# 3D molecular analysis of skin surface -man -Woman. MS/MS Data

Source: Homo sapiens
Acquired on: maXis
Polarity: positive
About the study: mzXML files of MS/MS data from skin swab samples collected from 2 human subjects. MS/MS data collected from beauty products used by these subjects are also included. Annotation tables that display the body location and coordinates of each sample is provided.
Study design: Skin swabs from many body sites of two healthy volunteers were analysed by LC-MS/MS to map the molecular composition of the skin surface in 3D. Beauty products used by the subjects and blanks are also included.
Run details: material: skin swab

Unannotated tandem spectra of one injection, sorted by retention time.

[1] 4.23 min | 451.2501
moz: [133.0612, 175.1528, 176.0507, 195.1194, 198.9104, 207.0713, 225.0990, 236.1396, 237.1053, 245.1365, 249.1413, 251.1261, 253.1313, 267.0319, 274.3242, 275.1325, 282.1794, 293.1284, 297.1988, 303.0917, 304.1599, 309.1300, 313.1992, 333.1771, 336.1847, 351.2054, 377.2091, 394.2119, 401.3293, 410.8712, 413.2549, 431.2409, 433.2539, 434.2928, 435.2353, 449.2453]
y: [44, 43, 50, 38, 36, 39, 49, 41, 41, 45, 35, 35, 38, 35, 38, 45, 39, 36, 42, 36, 37, 40, 39, 35, 38, 41, 41, 45, 50, 37, 47, 37, 57, 39, 40, 100]

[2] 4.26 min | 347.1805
moz: [125.0756, 151.0406, 155.1073, 157.0481, 158.0849, 187.9005, 196.0575, 209.1501, 216.1330, 217.0733, 237.1163, 239.1927, 244.7407, 248.1339, 249.1099, 249.1382, 250.1445, 262.1497, 266.0636, 267.1588, 272.0806, 281.0938, 284.1688, 285.9128, 299.0752, 309.1685, 311.2201, 321.0963, 324.1099, 327.1880, 329.7094, 333.1916, 339.6752, 345.1703, 345.2021, 347.1851]
y: [37, 52, 44, 48, 50, 37, 50, 36, 49, 50, 38, 53, 42, 42, 44, 39, 44, 44, 47, 41, 43, 41, 34, 43, 59, 38, 67, 37, 38, 35, 36, 35, 42, 35, 40, 100]

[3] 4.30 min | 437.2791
moz: [95.0483, 125.0600, 127.0780, 132.0529, 146.0628, 147.1087, 148.0517, 150.1003, 201.1088, 225.1109, 231.2562, 237.9906, 241.1884, 270.0522, 278.0554, 279.2182, 284.1990, 287.0886, 292.9354, 307.3060, 319.1696, 319.2230, 327.1736, 334.0896, 347.0068, 365.1800, 373.2033, 384.2110, 390.1167, 390.1599, 410.1413, 417.2625, 419.2773, 433.8077, 435.2316, 435.2678]
y: [30, 30, 30, 25, 32, 22, 23, 38, 38, 23, 23, 28, 26, 25, 42, 23, 28, 24, 38, 30, 30, 25, 28, 28, 30, 22, 23, 25, 28, 40, 36, 25, 23, 21, 93, 100]

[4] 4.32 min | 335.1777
moz: [88.9253, 110.9876, 113.0541, 123.0383, 123.0781, 135.0453, 137.0581, 149.1362, 151.0284, 152.8414, 189.0892, 195.1233, 215.2707, 218.8040, 223.1295, 229.0550, 233.1640, 239.0727, 244.2770, 259.1806, 269.1013, 272.7147, 273.1520, 275.1557, 291.7648, 294.2553, 298.7828, 306.2811, 315.1289, 316.1155, 318.0967, 332.2659, 333.1659, 333.1976, 335.1810]
y: [6, 5, 8, 11, 9, 7, 8, 9, 8, 10, 9, 10, 9, 6, 5, 5, 8, 6, 8, 11, 10, 8, 5, 8, 7, 8, 6, 5, 10, 7, 7, 5, 18, 24, 100]

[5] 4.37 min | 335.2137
moz: [87.8942, 123.0383, 125.1046, 142.0734, 145.0304, 149.0876, 155.1037, 173.0845, 176.9101, 179.0423, 187.1129, 198.7618, 201.0412, 212.0125, 229.1635, 229.2599, 266.9214, 273.1454, 277.1836, 283.1900, 289.1766, 291.1532, 294.1734, 299.1545, 316.0200, 319.1840, 325.8717, 332.7776, 333.1082, 333.1600, 333.2005, 335.2154]
y: [11, 13, 10, 10, 12, 17, 15, 11, 10, 11, 9, 10, 10, 15, 10, 9, 10, 10, 54, 14, 9, 8, 12, 9, 12, 12, 17, 10, 11, 14, 30, 100]

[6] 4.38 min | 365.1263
moz: [139.0764, 155.1012, 167.0679, 189.1221, 192.8768, 195.0780, 197.0398, 197.1544, 201.0440, 207.1143, 217.1261, 233.1944, 234.1467, 235.0948, 240.9907, 251.1606, 252.1665, 265.2008, 267.1751, 268.1650, 275.1953, 288.1722, 289.1461, 295.1403, 299.7641, 305.1422, 321.0963, 327.1521, 328.2149, 341.1810, 355.2005, 362.6514, 363.1254, 363.1553, 363.1810, 363.2191]
y: [48, 48, 49, 46, 62, 52, 43, 50, 83, 48, 54, 60, 40, 46, 27, 68, 49, 54, 51, 43, 48, 49, 73, 39, 43, 67, 66, 44, 51, 49, 59, 33, 43, 51, 54, 100]

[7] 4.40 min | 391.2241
moz: [111.9816, 125.0978, 149.0609, 152.0746, 177.1696, 205.0941, 211.1265, 221.1567, 227.1287, 245.1353, 248.0932, 248.1433, 249.0188, 251.1559, 261.1517, 262.1145, 283.2704, 285.2133, 303.1541, 308.1684, 327.1196, 341.1882, 355.2216, 356.2068, 359.2368, 359.3424, 365.1725, 371.1414, 371.2028, 373.2208, 374.2281, 375.1939, 375.2187, 389.1228, 389.1906, 389.2270]
y: [20, 35, 17, 38, 38, 30, 34, 29, 54, 23, 36, 20, 26, 28, 28, 52, 27, 29, 17, 20, 27, 17, 37, 24, 24, 22, 28, 35, 24, 100, 38, 35, 27, 27, 48, 23]

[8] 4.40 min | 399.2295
moz: [99.0441, 121.0988, 136.0928, 156.0719, 167.0319, 173.1290, 182.9813, 183.0863, 193.0537, 195.1028, 197.0509, 217.1583, 239.1188, 253.0838, 261.1806, 279.2282, 282.0857, 297.1611, 306.8665, 315.1324, 330.0275, 342.0969, 344.2612, 345.1481, 345.2328, 352.9084, 359.1387, 359.1651, 363.1897, 368.0382, 374.1383, 381.2245, 384.2071, 397.0187, 397.2073, 397.3321]
y: [100, 24, 78, 58, 64, 78, 87, 53, 80, 85, 89, 62, 80, 40, 65, 73, 71, 67, 53, 82, 25, 69, 42, 91, 64, 73, 75, 55, 64, 67, 64, 64, 53, 62, 55, 51]

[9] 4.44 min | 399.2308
moz: [94.0999, 95.9586, 119.1073, 135.0754, 137.0208, 168.0624, 177.0478, 179.0715, 183.0917, 195.1445, 234.1010, 244.1743, 245.1457, 252.9319, 253.0522, 261.1035, 261.2160, 263.2046, 279.2348, 280.2235, 283.1631, 309.2140, 310.0896, 311.1279, 325.2467, 329.0988, 349.1941, 361.2830, 363.2618, 367.1071, 379.3691, 382.2161, 382.2706, 397.1884, 397.2805, 399.2327]
y: [21, 28, 21, 19, 24, 19, 24, 17, 13, 20, 24, 20, 21, 16, 16, 20, 21, 16, 16, 15, 20, 19, 17, 14, 21, 16, 18, 20, 16, 14, 14, 18, 19, 15, 17, 100]

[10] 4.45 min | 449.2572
moz: [105.0737, 114.0999, 119.0573, 147.0773, 162.0965, 178.9863, 185.1198, 190.0264, 192.0511, 207.0799, 245.1407, 249.1425, 256.2824, 261.1163, 265.1326, 277.1302, 279.2315, 280.8969, 290.0979, 292.1763, 295.1539, 305.1739, 314.7086, 335.1761, 335.1981, 335.2256, 339.2095, 346.0954, 355.1928, 373.1957, 391.1867, 393.2088, 410.0929, 429.2431, 446.2703, 447.2036]
y: [51, 46, 54, 51, 50, 55, 49, 48, 66, 56, 57, 54, 48, 57, 48, 72, 49, 49, 59, 78, 55, 50, 57, 84, 65, 51, 56, 62, 60, 48, 50, 73, 52, 51, 48, 100]

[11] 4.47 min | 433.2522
moz: [113.0943, 126.0994, 137.0161, 167.0627, 192.1090, 194.0450, 207.0971, 211.1033, 214.1216, 225.0960, 227.1371, 243.1397, 250.1508, 264.1321, 277.1335, 291.1870, 296.0127, 296.0915, 297.1919, 299.1578, 303.2684, 323.1753, 328.2437, 338.1912, 345.2072, 389.0874, 397.3003, 404.1053, 404.2733, 409.6738, 411.1173, 413.1942, 414.2306, 431.2073, 431.2297, 433.2478]
y: [29, 31, 31, 40, 29, 40, 52, 36, 38, 36, 33, 39, 29, 33, 34, 36, 42, 40, 31, 32, 30, 35, 36, 33, 31, 33, 34, 32, 35, 34, 43, 34, 33, 40, 50, 100]

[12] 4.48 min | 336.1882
moz: [91.1006, 109.1022, 132.0895, 137.0604, 137.8608, 146.0941, 171.9707, 187.1483, 194.0921, 199.1014, 204.0777, 222.9689, 224.1414, 263.0625, 265.0030, 269.1241, 277.1401, 280.1368, 280.2068, 283.6859, 291.0512, 293.0717, 307.0687, 321.1747, 333.7804, 334.1878, 336.1849]
y: [86, 79, 100, 45, 69, 53, 71, 86, 65, 43, 62, 76, 71, 84, 53, 55, 65, 67, 98, 81, 91, 41, 50, 60, 43, 67, 74]

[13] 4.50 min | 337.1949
moz: [99.0559, 125.0978, 139.0740, 145.0998, 169.9200, 170.1199, 173.1053, 197.1178, 220.1809, 226.0345, 232.1680, 233.0818, 237.1560, 239.0787, 251.1622, 261.1001, 261.7373, 263.1689, 273.1057, 281.1203, 297.1163, 298.0124, 303.2545, 314.1331, 317.1778, 317.7594, 319.1801, 321.1765, 324.1706, 330.1430, 335.1572, 335.1848, 335.2220, 337.1989]
y: [15, 12, 12, 19, 17, 16, 18, 17, 17, 17, 13, 13, 16, 17, 13, 16, 25, 18, 22, 20, 14, 20, 13, 19, 19, 25, 19, 15, 13, 21, 31, 25, 19, 100]

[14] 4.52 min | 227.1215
moz: [109.0689, 119.0856, 121.0615, 121.1031, 143.0905, 147.1111, 157.9748, 167.0602, 167.0833, 171.1001, 179.0103, 184.0139, 187.0230, 189.2069, 191.1475, 196.0686, 206.7907, 207.0303, 209.1213, 209.1645, 211.1699, 225.0691, 225.1557]
y: [73, 59, 82, 67, 94, 67, 78, 59, 71, 78, 88, 100, 73, 90, 94, 78, 86, 88, 51, 98, 84, 57, 57]

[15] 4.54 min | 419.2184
moz: [92.1275, 102.9343, 111.0811, 115.0544, 116.0578, 123.0428, 125.0947, 136.0534, 158.0925, 163.1118, 171.0949, 175.0975, 177.0611, 184.8925, 191.0689, 213.1124, 218.0804, 226.9903, 227.1278, 231.1245, 245.1350, 286.1140, 295.1130, 310.2895, 313.1218, 359.1237, 383.2088, 384.2053, 399.1474, 399.2747, 400.6559, 401.2172, 402.2224, 403.1817, 417.1767, 417.2734]
y: [10, 9, 8, 9, 9, 9, 9, 8, 10, 9, 19, 9, 9, 10, 8, 31, 8, 9, 20, 15, 24, 8, 9, 9, 8, 9, 17, 16, 10, 9, 9, 100, 38, 9, 9, 10]

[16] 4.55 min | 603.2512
moz: [124.0848, 137.0582, 154.1261, 176.0878, 193.1201, 207.0600, 213.1065, 215.0603, 261.1089, 262.1202, 285.0722, 291.1498, 311.0859, 313.1007, 346.1548, 352.2209, 363.1883, 365.1343, 365.1969, 365.2753, 366.1380, 367.1320, 367.1965, 378.1221, 379.1561, 389.1857, 401.2378, 415.0941, 442.1887, 450.5273, 482.6904, 517.6229, 518.3568, 546.2878, 553.2606, 601.3304]
y: [32, 37, 30, 40, 28, 23, 34, 33, 54, 27, 30, 43, 24, 34, 25, 29, 37, 100, 28, 24, 42, 26, 31, 39, 24, 24, 34, 25, 26, 34, 29, 33, 25, 26, 28, 26]

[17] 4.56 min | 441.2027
moz: [79.9823, 133.1048, 153.0998, 183.0836, 207.0255, 207.0799, 210.1127, 213.1151, 214.7658, 217.9598, 247.0597, 253.1409, 261.1035, 295.1984, 304.2051, 308.1195, 309.0880, 332.1389, 341.1294, 352.9196, 358.0909, 359.1425, 389.2013, 391.2498, 397.1021, 405.2344, 411.3394, 424.1369, 425.2731, 425.3839, 427.2620, 432.3953, 439.2199, 439.2487, 439.2608, 441.2086]
y: [6, 5, 4, 5, 4, 5, 5, 6, 5, 7, 5, 5, 4, 4, 4, 5, 5, 5, 5, 7, 5, 4, 4, 5, 5, 4, 4, 5, 4, 4, 7, 5, 7, 11, 4, 100]

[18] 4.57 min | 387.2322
moz: [78.9143, 93.0161, 125.0912, 131.0781, 139.1680, 148.0468, 154.9351, 163.0863, 171.1001, 183.1887, 194.0700, 213.0773, 213.1093, 218.1391, 223.0878, 227.1192, 233.0819, 245.1363, 277.1832, 278.0919, 283.0862, 300.0915, 307.0548, 327.1304, 328.0382, 329.2000, 339.1326, 349.2685, 351.1250, 351.1980, 355.2293, 369.1349, 371.1913, 371.2227, 385.2495, 387.2349]
y: [28, 24, 28, 26, 22, 32, 28, 25, 31, 37, 29, 47, 38, 28, 33, 32, 35, 29, 26, 30, 29, 29, 32, 29, 28, 36, 22, 31, 27, 30, 31, 50, 29, 29, 35, 100]

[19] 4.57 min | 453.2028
moz: [97.0634, 157.0880, 171.0480, 175.0697, 196.8023, 197.1236, 215.0897, 215.1218, 235.0887, 250.1445, 251.0993, 251.1214, 261.1135, 262.1079, 263.0755, 264.1225, 281.7449, 291.1585, 309.1055, 309.1609, 323.0966, 331.1349, 333.1008, 333.2462, 372.2082, 383.0649, 385.0893, 385.1909, 389.7041, 433.2611, 436.1697, 448.0422, 451.1441, 451.1906, 451.2679, 453.2077]
y: [17, 25, 16, 16, 15, 18, 20, 18, 16, 17, 19, 14, 19, 36, 15, 16, 16, 18, 20, 15, 14, 17, 15, 16, 14, 16, 16, 16, 17, 25, 19, 18, 16, 15, 100, 76]

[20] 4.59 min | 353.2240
moz: [116.0749, 139.0059, 149.0924, 165.1286, 183.0997, 212.1399, 219.1839, 221.1448, 223.1294, 225.0690, 235.0795, 239.0264, 255.1175, 261.1741, 264.1159, 275.8129, 282.2027, 293.0376, 297.1438, 298.1843, 319.1980, 333.0789, 333.2024, 333.2278, 334.1695, 335.2000, 347.0142, 349.3763, 351.1345, 351.1822, 351.2197, 351.2799, 351.3769]
y: [16, 100, 45, 56, 81, 87, 77, 92, 48, 70, 69, 22, 86, 56, 92, 66, 55, 30, 58, 66, 55, 55, 52, 42, 47, 52, 55, 37, 62, 78, 58, 70, 12]

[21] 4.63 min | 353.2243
moz: [125.0644, 147.1135, 167.1425, 196.1021, 201.1596, 217.8716, 223.0491, 233.1214, 233.2642, 235.1394, 236.1488, 239.1280, 248.0743, 261.1125, 269.1339, 279.0951, 286.0878, 292.0916, 299.1681, 303.7816, 319.1848, 333.1770, 335.2328, 337.1963, 350.1245, 351.2131, 351.7166, 353.2266]
y: [17, 21, 18, 20, 20, 7, 12, 18, 13, 16, 12, 11, 12, 16, 18, 20, 15, 14, 13, 17, 36, 19, 13, 14, 5, 19, 3, 100]

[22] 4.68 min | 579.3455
moz: [129.0940, 167.0781, 193.1145, 195.0944, 241.0366, 241.1235, 259.0972, 277.2759, 297.1678, 309.2034, 324.1564, 327.1483, 335.2146, 336.0022, 339.2204, 340.0677, 344.0138, 369.1348, 381.2283, 387.2404, 394.4371, 442.1340, 457.6566, 459.1651, 492.2832, 521.3379, 526.5132, 533.6711, 536.5026, 537.1990, 563.3478, 564.1748, 576.2610, 577.2935, 577.3420, 579.3444]
y: [28, 30, 41, 37, 33, 36, 36, 39, 32, 32, 32, 42, 37, 37, 36, 26, 30, 40, 35, 29, 32, 41, 38, 28, 33, 27, 36, 28, 46, 28, 37, 28, 27, 71, 66, 100]

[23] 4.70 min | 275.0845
moz: [94.0381, 95.0173, 131.0735, 135.1193, 142.0733, 181.1175, 191.0594, 197.1319, 213.9469, 227.1071, 227.1641, 237.1500, 247.2349, 247.8016, 255.2002, 259.1965, 265.7552, 273.1025, 273.1288, 273.2275]
y: [78, 57, 70, 100, 83, 94, 82, 54, 82, 69, 93, 48, 85, 39, 59, 50, 100, 89, 83, 52]

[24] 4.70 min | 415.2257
moz: [107.0949, 110.0335, 119.0508, 125.0934, 135.0592, 145.0591, 151.1066, 153.8198, 168.1011, 189.1111, 191.0677, 213.1528, 215.0312, 217.0967, 227.1201, 231.0201, 243.0839, 247.0690, 252.1379, 263.0786, 291.1225, 316.1127, 360.2522, 375.1090, 377.2129, 378.2573, 379.2218, 380.2263, 381.1972, 382.2549, 397.2091, 398.2252, 413.2225, 413.2667, 413.3884, 415.2296]
y: [27, 19, 14, 20, 17, 15, 19, 14, 17, 18, 19, 16, 21, 17, 19, 15, 16, 15, 18, 14, 18, 27, 15, 19, 18, 17, 21, 19, 15, 14, 18, 17, 17, 34, 19, 100]

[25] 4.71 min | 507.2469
moz: [112.0848, 131.0507, 145.0639, 153.1269, 155.1061, 156.9633, 158.0924, 161.0921, 173.1289, 179.1061, 207.0598, 211.1004, 235.0886, 241.0524, 251.1371, 251.1591, 277.0937, 309.0845, 317.1566, 334.6864, 358.1398, 364.1044, 377.2129, 379.1675, 383.2557, 431.2123, 432.2627, 433.7496, 452.8154, 471.2624, 489.2364, 491.3430, 504.2228, 505.2719, 505.2810, 507.2537]
y: [68, 53, 63, 54, 52, 54, 56, 51, 49, 63, 60, 58, 52, 54, 66, 56, 53, 54, 56, 85, 63, 65, 62, 52, 56, 56, 58, 51, 54, 51, 100, 71, 68, 57, 68, 62]

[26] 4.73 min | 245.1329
moz: [107.0496, 135.0499, 141.0455, 156.8511, 157.0181, 171.0944, 180.1224, 189.1123, 203.0639, 206.1129, 207.0999, 223.9954, 225.0959, 225.1198, 236.0937, 241.9277, 243.1051]
y: [47, 39, 42, 38, 41, 37, 41, 37, 18, 34, 40, 42, 44, 35, 100, 13, 33]

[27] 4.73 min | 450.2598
moz: [131.0621, 161.1375, 195.0777, 205.0769, 209.0752, 215.1042, 217.2023, 227.1341, 234.0857, 245.1360, 246.1345, 267.1588, 275.1192, 291.1596, 293.1671, 309.1638, 317.1070, 319.1980, 328.0922, 332.0227, 359.1801, 365.1305, 371.1413, 379.7995, 385.1556, 394.1051, 397.2169, 415.1546, 415.2366, 429.2348, 433.2319, 434.2447, 434.2927, 435.2763, 447.2247, 450.2630]
y: [17, 18, 18, 17, 15, 17, 19, 18, 17, 28, 19, 17, 18, 16, 18, 26, 17, 16, 19, 15, 17, 18, 17, 16, 16, 17, 15, 16, 23, 15, 15, 16, 22, 17, 22, 100]

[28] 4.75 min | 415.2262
moz: [115.0949, 139.0693, 147.0725, 181.0533, 183.1806, 193.0896, 194.9721, 210.0347, 218.0773, 227.0532, 227.1281, 243.8230, 251.0267, 269.1404, 269.1730, 293.1330, 305.1743, 311.0822, 313.1146, 328.9400, 367.1300, 381.2224, 388.1693, 388.6831, 395.2480, 397.2588, 397.7964, 399.2264, 399.9828, 400.2495, 401.6883, 403.2055, 413.2152, 413.2577, 413.3197, 415.2293]
y: [18, 16, 19, 15, 19, 15, 20, 18, 23, 18, 14, 17, 20, 18, 22, 15, 18, 19, 19, 14, 22, 14, 14, 14, 25, 14, 16, 18, 21, 16, 17, 20, 18, 32, 18, 100]

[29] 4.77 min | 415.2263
moz: [93.0775, 93.9822, 106.8911, 112.1017, 121.0615, 125.0948, 135.0815, 166.0609, 171.1027, 174.0678, 183.1402, 193.1588, 200.2320, 209.0782, 209.1501, 227.1287, 228.1221, 240.1078, 245.1394, 255.9320, 261.1169, 317.1673, 333.1698, 351.2017, 368.1108, 371.1491, 382.1305, 384.2188, 395.3548, 397.2166, 398.2133, 398.2451, 412.9596, 413.1983, 413.2266, 415.2324]
y: [9, 8, 9, 8, 11, 9, 8, 9, 8, 8, 8, 9, 8, 7, 7, 21, 7, 8, 8, 7, 9, 8, 9, 7, 11, 9, 7, 7, 9, 13, 8, 8, 11, 11, 11, 100]

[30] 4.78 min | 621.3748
moz: [95.0872, 124.0848, 165.0877, 169.0573, 189.1303, 221.9447, 245.1145, 263.0980, 279.1217, 307.0932, 307.1385, 307.1978, 323.1574, 337.0984, 341.1515, 346.9364, 358.1587, 376.1120, 379.2451, 381.2050, 402.0873, 429.2390, 449.2901, 459.2889, 469.2166, 511.4330, 536.1293, 542.1418, 583.3445, 599.5451, 603.0983, 614.9109, 618.3509, 619.1727, 619.3450, 619.3576]
y: [49, 49, 38, 33, 36, 34, 40, 31, 38, 34, 34, 46, 37, 34, 38, 34, 37, 50, 32, 32, 34, 35, 35, 37, 40, 63, 35, 32, 40, 50, 38, 43, 38, 73, 100, 84]
